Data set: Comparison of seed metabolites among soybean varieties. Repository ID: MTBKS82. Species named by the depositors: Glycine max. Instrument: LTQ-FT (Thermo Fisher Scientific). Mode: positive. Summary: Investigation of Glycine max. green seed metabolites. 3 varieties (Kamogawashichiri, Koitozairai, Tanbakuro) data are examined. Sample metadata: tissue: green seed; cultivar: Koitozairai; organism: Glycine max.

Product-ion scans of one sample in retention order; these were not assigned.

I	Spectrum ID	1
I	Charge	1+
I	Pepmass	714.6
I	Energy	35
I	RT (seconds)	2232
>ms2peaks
(534.4 : 198)
(573.5 : 307)
(574.6 : 97)
(696.4 : 999)

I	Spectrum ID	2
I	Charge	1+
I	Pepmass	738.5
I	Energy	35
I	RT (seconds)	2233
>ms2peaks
(597.5 : 999)
(598.5 : 313)

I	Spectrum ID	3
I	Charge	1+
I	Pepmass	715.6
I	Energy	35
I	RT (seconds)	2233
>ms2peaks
(534.4 : 136)
(573.5 : 286)
(574.5 : 103)
(575.5 : 67)
(696.4 : 999)
(697.5 : 358)

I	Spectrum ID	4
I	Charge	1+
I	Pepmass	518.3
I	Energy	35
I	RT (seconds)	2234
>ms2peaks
(184.1 : 999)
(500.4 : 419)
(501.4 : 111)

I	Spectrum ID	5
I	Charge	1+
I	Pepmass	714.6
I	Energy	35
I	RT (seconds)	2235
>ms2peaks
(534.4 : 146)
(573.6 : 298)
(574.5 : 94)
(696.4 : 999)

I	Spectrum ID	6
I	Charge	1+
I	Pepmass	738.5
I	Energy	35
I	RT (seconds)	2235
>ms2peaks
(597.5 : 999)
(598.6 : 300)

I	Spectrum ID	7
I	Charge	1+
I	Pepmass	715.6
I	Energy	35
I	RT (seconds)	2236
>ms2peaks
(534.4 : 190)
(535.3 : 44)
(552.1 : 50)
(573.5 : 320)
(574.5 : 106)
(575.6 : 62)
(696.4 : 999)
(697.4 : 378)

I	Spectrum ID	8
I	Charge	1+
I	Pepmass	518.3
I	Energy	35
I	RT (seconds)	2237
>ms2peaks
(184.1 : 999)
(185.2 : 46)
(500.4 : 453)
(501.5 : 110)

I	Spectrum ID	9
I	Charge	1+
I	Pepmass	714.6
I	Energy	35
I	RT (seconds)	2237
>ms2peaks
(534.4 : 156)
(573.5 : 319)
(574.6 : 124)
(696.4 : 999)

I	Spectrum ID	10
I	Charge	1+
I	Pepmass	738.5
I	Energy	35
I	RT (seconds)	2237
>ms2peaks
(597.5 : 999)
(598.5 : 349)

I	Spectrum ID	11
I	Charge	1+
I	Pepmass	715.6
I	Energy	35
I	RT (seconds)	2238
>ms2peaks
(534.5 : 175)
(535.6 : 56)
(573.5 : 323)
(574.5 : 110)
(575.6 : 68)
(696.4 : 999)
(697.5 : 346)

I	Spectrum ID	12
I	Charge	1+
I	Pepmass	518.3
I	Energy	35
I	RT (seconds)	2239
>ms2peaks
(184.1 : 999)
(185.1 : 44)
(500.5 : 491)
(501.4 : 106)

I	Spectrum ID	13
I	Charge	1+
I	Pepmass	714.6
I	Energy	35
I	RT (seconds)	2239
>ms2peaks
(534.4 : 178)
(573.5 : 318)
(574.5 : 105)
(696.4 : 999)

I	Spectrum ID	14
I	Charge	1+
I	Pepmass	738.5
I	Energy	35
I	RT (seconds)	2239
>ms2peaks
(597.5 : 999)
(598.6 : 352)

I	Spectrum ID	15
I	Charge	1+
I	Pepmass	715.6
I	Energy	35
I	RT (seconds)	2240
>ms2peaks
(534.4 : 161)
(535.4 : 54)
(573.5 : 313)
(574.5 : 120)
(575.6 : 63)
(696.4 : 999)
(697.4 : 378)

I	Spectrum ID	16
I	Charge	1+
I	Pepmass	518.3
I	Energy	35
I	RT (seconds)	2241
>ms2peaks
(184.1 : 999)
(500.4 : 463)
(501.4 : 116)

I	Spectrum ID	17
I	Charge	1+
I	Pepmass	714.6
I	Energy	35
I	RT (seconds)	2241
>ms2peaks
(534.5 : 143)
(573.5 : 320)
(574.6 : 93)
(696.4 : 999)

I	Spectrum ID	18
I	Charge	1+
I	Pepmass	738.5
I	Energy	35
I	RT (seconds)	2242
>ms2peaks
(597.5 : 999)
(598.5 : 324)

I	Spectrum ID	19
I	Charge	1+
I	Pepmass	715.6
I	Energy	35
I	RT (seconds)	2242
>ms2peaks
(534.5 : 153)
(535.5 : 62)
(552.1 : 45)
(573.5 : 311)
(574.5 : 123)
(575.5 : 80)
(696.4 : 999)
(697.5 : 336)

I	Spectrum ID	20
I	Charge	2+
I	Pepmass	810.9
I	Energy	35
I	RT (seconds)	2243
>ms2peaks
(665.9 : 187)
(666.6 : 157)
(679.9 : 680)
(680.6 : 595)
(722.7 : 266)
(736.5 : 999)
(737.2 : 832)
(788.1 : 228)
(793.7 : 112)
(1065.6 : 175)
(1164.6 : 355)
(1165.6 : 196)
(1221.7 : 140)
(1222.6 : 98)

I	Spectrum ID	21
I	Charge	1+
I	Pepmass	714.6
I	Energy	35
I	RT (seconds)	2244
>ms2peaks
(534.4 : 167)
(573.5 : 334)
(574.6 : 125)
(696.4 : 999)

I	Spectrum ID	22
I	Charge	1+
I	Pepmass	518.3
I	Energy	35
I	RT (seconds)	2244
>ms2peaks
(184.2 : 999)
(185.2 : 48)
(500.4 : 476)
(501.5 : 122)

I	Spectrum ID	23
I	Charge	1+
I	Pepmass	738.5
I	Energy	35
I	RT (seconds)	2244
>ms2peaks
(597.5 : 999)
(598.5 : 309)

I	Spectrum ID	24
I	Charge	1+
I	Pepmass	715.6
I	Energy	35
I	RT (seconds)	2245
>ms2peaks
(534.4 : 169)
(535.5 : 53)
(552.2 : 48)
(573.5 : 323)
(574.5 : 146)
(575.5 : 64)
(696.4 : 999)
(697.5 : 307)

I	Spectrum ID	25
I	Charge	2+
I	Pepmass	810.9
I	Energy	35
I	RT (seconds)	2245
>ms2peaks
(666.1 : 237)
(667.2 : 70)
(680.2 : 588)
(681.1 : 126)
(722.5 : 111)
(723.1 : 84)
(736.7 : 999)
(737.6 : 245)
(788.2 : 165)
(793.7 : 101)
(1065.6 : 97)
(1164.6 : 179)
(1165.6 : 114)
(1221.7 : 78)

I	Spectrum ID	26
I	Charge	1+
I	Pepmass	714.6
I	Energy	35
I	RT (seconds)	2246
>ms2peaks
(534.5 : 195)
(573.5 : 363)
(574.6 : 125)
(696.4 : 999)

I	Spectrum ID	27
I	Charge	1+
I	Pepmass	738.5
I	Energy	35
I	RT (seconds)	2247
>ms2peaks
(597.5 : 999)
(598.5 : 333)

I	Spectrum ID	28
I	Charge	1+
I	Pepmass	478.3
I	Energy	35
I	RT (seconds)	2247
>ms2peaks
(337.4 : 999)
(338.4 : 161)

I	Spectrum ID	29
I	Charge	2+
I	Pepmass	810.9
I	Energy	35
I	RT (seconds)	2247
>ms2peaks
(666.2 : 174)
(680.1 : 638)
(681.0 : 150)
(722.7 : 151)
(723.6 : 66)
(736.7 : 999)
(737.6 : 202)
(788.2 : 216)
(793.7 : 66)
(1065.6 : 112)
(1164.6 : 182)
(1165.7 : 135)
(1221.7 : 81)
(1222.6 : 88)

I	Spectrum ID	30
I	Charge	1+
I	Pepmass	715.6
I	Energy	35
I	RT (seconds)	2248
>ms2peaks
(534.4 : 153)
(552.1 : 58)
(573.5 : 328)
(574.5 : 134)
(575.6 : 67)
(696.4 : 999)
(697.4 : 307)

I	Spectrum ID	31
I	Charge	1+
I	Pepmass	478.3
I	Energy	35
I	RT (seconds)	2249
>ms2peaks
(337.4 : 999)
(338.4 : 142)

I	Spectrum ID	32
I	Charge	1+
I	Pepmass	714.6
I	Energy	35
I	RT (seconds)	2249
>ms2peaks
(534.5 : 150)
(573.5 : 380)
(574.6 : 146)
(696.4 : 999)

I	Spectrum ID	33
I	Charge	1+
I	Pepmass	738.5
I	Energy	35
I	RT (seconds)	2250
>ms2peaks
(597.5 : 999)
(598.5 : 345)

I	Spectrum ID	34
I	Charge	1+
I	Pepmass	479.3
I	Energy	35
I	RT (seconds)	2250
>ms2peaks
(337.3 : 999)
(338.4 : 216)

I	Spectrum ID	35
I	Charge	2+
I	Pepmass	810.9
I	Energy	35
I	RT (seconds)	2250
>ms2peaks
(666.1 : 177)
(680.2 : 635)
(681.1 : 112)
(722.4 : 88)
(723.1 : 136)
(727.8 : 74)
(736.7 : 999)
(737.5 : 190)
(788.1 : 156)
(793.1 : 76)
(1065.6 : 92)
(1164.7 : 231)
(1165.7 : 132)
(1221.6 : 85)

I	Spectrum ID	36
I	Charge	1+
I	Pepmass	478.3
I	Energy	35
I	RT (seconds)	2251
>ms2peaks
(337.3 : 999)
(338.4 : 122)
(460.3 : 40)

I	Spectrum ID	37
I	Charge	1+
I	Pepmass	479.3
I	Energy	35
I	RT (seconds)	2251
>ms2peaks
(337.4 : 999)
(338.4 : 211)

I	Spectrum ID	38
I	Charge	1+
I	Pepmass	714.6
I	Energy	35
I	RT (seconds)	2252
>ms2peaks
(534.4 : 165)
(573.5 : 427)
(574.6 : 148)
(695.8 : 94)
(696.5 : 999)

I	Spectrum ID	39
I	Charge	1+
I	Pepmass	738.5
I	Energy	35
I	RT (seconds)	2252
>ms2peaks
(597.5 : 999)
(598.5 : 348)

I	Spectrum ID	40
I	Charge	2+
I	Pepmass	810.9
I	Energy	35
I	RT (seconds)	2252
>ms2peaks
(665.8 : 70)
(666.6 : 146)
(680.1 : 665)
(681.0 : 99)
(722.7 : 161)
(736.7 : 999)
(737.6 : 255)
(787.9 : 114)
(788.7 : 77)
(793.2 : 77)
(1065.6 : 112)
(1164.7 : 221)
(1165.6 : 130)
(1221.6 : 94)

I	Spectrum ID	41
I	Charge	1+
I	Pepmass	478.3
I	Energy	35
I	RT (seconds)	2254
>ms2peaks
(337.4 : 999)
(338.4 : 116)

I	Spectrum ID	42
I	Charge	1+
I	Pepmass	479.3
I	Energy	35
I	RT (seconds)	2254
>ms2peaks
(337.3 : 999)
(338.3 : 216)

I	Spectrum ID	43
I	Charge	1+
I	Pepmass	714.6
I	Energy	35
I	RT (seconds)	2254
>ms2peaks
(534.4 : 165)
(573.5 : 436)
(574.6 : 122)
(696.4 : 999)

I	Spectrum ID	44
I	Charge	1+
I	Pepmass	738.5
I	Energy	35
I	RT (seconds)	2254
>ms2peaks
(597.5 : 999)
(598.6 : 347)

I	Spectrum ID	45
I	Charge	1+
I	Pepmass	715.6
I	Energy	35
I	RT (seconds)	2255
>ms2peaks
(534.5 : 158)
(573.5 : 390)
(574.5 : 156)
(575.6 : 87)
(696.4 : 999)
(697.4 : 341)

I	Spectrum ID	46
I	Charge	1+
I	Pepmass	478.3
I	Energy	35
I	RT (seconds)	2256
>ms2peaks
(337.4 : 999)
(338.3 : 143)

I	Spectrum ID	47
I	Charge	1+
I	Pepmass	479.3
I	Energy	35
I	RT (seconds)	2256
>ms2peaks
(337.3 : 999)
(338.4 : 228)
(460.3 : 41)

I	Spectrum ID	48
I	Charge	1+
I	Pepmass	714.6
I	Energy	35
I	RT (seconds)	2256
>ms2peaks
(534.4 : 178)
(573.5 : 430)
(574.6 : 140)
(696.4 : 999)

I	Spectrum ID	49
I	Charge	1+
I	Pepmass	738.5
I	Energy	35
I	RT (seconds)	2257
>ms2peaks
(597.5 : 999)
(598.5 : 322)

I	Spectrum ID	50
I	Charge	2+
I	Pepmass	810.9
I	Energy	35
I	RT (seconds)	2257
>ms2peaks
(666.2 : 181)
(680.1 : 563)
(681.1 : 111)
(722.8 : 142)
(727.8 : 77)
(736.7 : 999)
(737.6 : 165)
(788.2 : 178)
(994.6 : 54)
(1065.5 : 76)
(1066.6 : 58)
(1164.6 : 166)
(1165.5 : 115)
(1221.6 : 88)

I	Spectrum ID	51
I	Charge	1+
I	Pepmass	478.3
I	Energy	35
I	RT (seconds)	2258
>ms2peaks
(337.4 : 999)
(338.4 : 158)

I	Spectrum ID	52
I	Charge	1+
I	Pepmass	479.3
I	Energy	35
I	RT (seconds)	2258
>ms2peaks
(337.4 : 999)
(338.3 : 218)

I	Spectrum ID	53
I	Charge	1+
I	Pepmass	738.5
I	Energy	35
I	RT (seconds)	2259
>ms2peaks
(597.5 : 999)
(598.5 : 270)

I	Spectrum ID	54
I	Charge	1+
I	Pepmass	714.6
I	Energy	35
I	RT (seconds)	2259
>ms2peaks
(534.4 : 168)
(573.5 : 471)
(574.6 : 150)
(696.4 : 999)

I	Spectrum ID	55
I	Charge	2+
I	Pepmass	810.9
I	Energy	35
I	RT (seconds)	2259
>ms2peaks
(666.2 : 185)
(680.1 : 527)
(681.0 : 90)
(722.6 : 157)
(728.2 : 67)
(736.7 : 999)
(737.7 : 164)
(788.1 : 146)
(793.7 : 65)
(1065.6 : 59)
(1164.6 : 207)
(1165.6 : 90)
(1221.6 : 64)
(1222.7 : 55)

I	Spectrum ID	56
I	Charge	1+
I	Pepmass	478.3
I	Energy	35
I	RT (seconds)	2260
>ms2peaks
(337.4 : 999)
(338.4 : 129)

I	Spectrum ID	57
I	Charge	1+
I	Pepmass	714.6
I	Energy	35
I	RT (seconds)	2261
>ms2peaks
(534.5 : 193)
(573.5 : 470)
(574.6 : 156)
(696.4 : 999)

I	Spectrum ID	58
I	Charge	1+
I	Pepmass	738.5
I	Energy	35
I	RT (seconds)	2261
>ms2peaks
(597.5 : 999)
(598.5 : 336)

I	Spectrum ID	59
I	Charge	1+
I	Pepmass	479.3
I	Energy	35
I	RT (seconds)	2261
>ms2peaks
(337.4 : 999)
(338.4 : 224)

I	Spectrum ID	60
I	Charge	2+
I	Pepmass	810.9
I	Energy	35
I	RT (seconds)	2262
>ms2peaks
(665.9 : 184)
(666.6 : 167)
(680.1 : 948)
(680.9 : 178)
(722.7 : 313)
(736.4 : 999)
(737.2 : 966)
(788.0 : 221)
(793.5 : 192)
(1065.6 : 197)
(1164.6 : 371)
(1165.6 : 210)
(1221.6 : 144)
(1222.7 : 124)

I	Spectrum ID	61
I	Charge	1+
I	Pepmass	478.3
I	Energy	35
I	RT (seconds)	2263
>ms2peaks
(337.3 : 999)
(338.3 : 117)

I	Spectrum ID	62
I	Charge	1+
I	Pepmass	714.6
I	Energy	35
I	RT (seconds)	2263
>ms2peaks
(534.5 : 145)
(573.5 : 448)
(574.5 : 157)
(696.4 : 999)

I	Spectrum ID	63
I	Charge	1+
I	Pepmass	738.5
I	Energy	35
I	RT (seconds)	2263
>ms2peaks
(597.5 : 999)
(598.5 : 350)

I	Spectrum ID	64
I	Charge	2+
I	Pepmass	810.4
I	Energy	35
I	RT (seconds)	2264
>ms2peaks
(666.1 : 165)
(680.2 : 549)
(681.1 : 53)
(722.8 : 206)
(736.7 : 999)
(737.6 : 184)
(788.1 : 130)
(994.6 : 49)
(1065.5 : 83)
(1066.6 : 48)
(1164.6 : 146)
(1165.6 : 91)
(1221.7 : 89)
(1222.6 : 69)

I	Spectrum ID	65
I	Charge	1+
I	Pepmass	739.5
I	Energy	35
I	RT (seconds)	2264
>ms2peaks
(597.5 : 999)
(598.5 : 407)
(599.5 : 70)

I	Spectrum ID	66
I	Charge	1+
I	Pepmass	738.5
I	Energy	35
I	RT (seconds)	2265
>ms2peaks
(597.5 : 999)
(598.5 : 347)

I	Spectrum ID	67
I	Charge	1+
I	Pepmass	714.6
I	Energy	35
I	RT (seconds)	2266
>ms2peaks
(534.4 : 185)
(573.5 : 467)
(574.5 : 159)
(696.4 : 999)

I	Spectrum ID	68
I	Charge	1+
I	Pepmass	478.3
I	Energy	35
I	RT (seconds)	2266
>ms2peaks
(337.3 : 999)
(338.4 : 163)

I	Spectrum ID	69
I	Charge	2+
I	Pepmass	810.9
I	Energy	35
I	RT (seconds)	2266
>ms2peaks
(666.1 : 155)
(680.1 : 577)
(681.2 : 91)
(722.6 : 104)
(728.2 : 59)
(736.7 : 999)
(737.6 : 203)
(787.9 : 104)
(788.6 : 86)
(793.6 : 57)
(1065.6 : 95)
(1164.6 : 164)
(1165.6 : 119)
(1221.7 : 105)

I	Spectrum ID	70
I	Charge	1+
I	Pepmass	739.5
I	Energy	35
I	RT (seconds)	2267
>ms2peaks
(597.6 : 999)
(598.5 : 403)
(599.5 : 71)

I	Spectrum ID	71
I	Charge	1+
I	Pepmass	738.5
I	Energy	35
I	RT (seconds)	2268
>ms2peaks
(597.5 : 999)
(598.5 : 330)

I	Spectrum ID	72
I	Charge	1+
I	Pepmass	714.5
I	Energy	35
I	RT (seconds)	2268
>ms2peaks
(534.5 : 163)
(573.4 : 482)
(574.5 : 156)
(696.4 : 999)

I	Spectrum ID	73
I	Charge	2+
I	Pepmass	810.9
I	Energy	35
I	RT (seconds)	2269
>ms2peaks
(665.9 : 120)
(666.8 : 74)
(680.1 : 652)
(681.2 : 106)
(722.6 : 118)
(736.7 : 999)
(737.6 : 172)
(788.2 : 125)
(793.6 : 102)
(1065.5 : 83)
(1164.6 : 181)
(1165.7 : 109)
(1221.8 : 68)
(1222.7 : 75)

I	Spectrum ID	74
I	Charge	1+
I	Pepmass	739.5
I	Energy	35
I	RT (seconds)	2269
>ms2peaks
(597.5 : 999)
(598.5 : 372)
(599.5 : 56)

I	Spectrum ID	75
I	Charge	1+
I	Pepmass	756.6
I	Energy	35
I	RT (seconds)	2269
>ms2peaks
(306.5 : 283)
(477.4 : 500)
(597.3 : 260)
(613.5 : 999)
(614.5 : 599)
(615.5 : 396)
(643.3 : 315)
(644.4 : 252)
(646.0 : 348)
(720.2 : 307)
(721.1 : 247)
(736.5 : 488)
(737.5 : 666)
(738.3 : 609)

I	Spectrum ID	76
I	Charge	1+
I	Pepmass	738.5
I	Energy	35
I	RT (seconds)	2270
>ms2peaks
(597.5 : 999)
(598.5 : 367)

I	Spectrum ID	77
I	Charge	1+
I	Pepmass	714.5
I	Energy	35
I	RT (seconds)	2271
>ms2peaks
(534.4 : 177)
(573.5 : 522)
(574.6 : 175)
(696.4 : 999)

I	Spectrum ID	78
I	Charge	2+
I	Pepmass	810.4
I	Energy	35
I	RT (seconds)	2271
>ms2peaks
(666.1 : 161)
(679.9 : 280)
(680.5 : 282)
(722.5 : 80)
(723.1 : 77)
(727.8 : 55)
(736.7 : 999)
(737.6 : 166)
(788.2 : 172)
(793.7 : 68)
(1164.6 : 165)
(1165.7 : 113)
(1221.7 : 82)
(1222.8 : 69)

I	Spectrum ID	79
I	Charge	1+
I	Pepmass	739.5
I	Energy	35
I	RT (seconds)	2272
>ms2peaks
(597.5 : 999)
(598.5 : 394)
(599.5 : 100)

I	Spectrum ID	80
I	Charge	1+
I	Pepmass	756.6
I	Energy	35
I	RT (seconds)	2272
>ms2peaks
(554.8 : 245)
(597.6 : 610)
(613.6 : 999)
(614.5 : 322)
(625.7 : 234)
(643.5 : 449)
(644.5 : 301)
(645.5 : 275)
(671.6 : 176)
(684.8 : 381)
(720.5 : 185)
(721.7 : 228)
(736.3 : 178)
(737.7 : 260)

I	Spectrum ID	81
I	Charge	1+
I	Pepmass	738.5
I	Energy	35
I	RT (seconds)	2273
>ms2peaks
(597.5 : 999)
(598.6 : 300)

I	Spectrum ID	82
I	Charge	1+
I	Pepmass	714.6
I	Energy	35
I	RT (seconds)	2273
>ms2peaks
(534.5 : 164)
(573.5 : 584)
(574.6 : 181)
(696.4 : 999)

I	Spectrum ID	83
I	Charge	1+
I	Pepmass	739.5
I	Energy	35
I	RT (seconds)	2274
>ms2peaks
(597.5 : 999)
(598.5 : 414)
(599.5 : 86)

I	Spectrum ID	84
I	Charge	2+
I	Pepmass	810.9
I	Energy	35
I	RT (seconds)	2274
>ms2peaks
(666.2 : 195)
(679.8 : 340)
(680.6 : 345)
(722.6 : 151)
(723.6 : 62)
(727.7 : 65)
(736.7 : 999)
(737.6 : 163)
(788.2 : 163)
(1065.6 : 71)
(1066.5 : 49)
(1164.6 : 175)
(1165.6 : 111)
(1221.7 : 80)

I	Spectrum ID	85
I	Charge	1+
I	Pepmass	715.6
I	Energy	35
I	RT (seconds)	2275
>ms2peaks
(534.4 : 150)
(535.5 : 57)
(573.5 : 498)
(574.5 : 213)
(575.6 : 100)
(696.4 : 999)
(697.4 : 348)

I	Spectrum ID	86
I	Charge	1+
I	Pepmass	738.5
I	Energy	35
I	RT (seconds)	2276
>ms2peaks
(597.5 : 999)
(598.5 : 310)

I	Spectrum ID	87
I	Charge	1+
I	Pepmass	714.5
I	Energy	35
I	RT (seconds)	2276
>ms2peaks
(534.5 : 157)
(573.5 : 510)
(574.6 : 156)
(696.4 : 999)

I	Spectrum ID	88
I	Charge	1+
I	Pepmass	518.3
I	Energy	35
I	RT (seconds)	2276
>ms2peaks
(184.1 : 354)
(500.4 : 999)
(501.4 : 239)

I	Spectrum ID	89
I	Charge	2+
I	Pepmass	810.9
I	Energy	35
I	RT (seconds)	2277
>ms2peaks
(665.9 : 75)
(666.7 : 100)
(679.9 : 393)
(680.6 : 298)
(722.7 : 153)
(736.7 : 999)
(737.5 : 110)
(788.0 : 49)
(788.6 : 101)
(793.7 : 70)
(1065.6 : 88)
(1164.6 : 161)
(1165.6 : 114)
(1221.8 : 71)

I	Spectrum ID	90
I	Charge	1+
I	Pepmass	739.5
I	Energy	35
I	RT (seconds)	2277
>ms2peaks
(597.5 : 999)
(598.5 : 400)
(599.7 : 83)

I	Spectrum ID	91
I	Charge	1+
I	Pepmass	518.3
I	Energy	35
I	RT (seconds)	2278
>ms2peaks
(184.1 : 412)
(500.4 : 999)
(501.4 : 255)
